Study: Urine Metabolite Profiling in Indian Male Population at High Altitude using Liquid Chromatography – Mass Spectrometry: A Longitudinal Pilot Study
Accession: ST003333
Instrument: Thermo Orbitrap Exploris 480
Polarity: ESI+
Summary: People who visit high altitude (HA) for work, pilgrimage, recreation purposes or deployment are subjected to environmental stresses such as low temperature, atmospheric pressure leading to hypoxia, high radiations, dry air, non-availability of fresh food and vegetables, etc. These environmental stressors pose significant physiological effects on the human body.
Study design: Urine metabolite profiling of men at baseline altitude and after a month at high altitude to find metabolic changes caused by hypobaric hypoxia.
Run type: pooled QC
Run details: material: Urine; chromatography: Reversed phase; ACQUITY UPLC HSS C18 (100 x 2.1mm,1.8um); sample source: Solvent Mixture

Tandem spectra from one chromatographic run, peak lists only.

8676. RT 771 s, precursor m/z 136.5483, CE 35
91.054: 100

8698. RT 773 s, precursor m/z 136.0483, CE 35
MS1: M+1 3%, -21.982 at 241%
91.054: 3
136.048: 100

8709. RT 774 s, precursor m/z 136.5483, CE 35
75.978: 86
101.913: 91
118.957: 100

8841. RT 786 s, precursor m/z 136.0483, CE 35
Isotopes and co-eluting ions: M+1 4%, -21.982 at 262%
73.902: 1
136.048: 100

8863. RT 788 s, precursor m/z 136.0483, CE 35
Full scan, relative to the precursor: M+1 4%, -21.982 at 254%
91.054: 2
136.048: 100

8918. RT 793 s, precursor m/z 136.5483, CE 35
62.899: 100

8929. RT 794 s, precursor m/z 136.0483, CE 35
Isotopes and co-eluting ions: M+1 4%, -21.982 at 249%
56.929: 1
136.048: 100

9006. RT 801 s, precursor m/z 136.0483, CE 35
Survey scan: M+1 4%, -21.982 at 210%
87.876: 1
136.048: 100

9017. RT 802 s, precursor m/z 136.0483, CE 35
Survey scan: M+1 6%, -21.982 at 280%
109.986: 3
136.048: 100

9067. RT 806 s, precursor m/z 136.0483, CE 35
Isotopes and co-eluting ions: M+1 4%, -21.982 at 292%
91.054: 2
136.048: 100

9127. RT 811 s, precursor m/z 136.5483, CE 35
136.022: 9
136.048: 100
136.112: 17
137.025: 1
137.045: 3

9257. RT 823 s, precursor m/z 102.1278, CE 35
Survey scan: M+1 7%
74.097: 3
102.128: 100
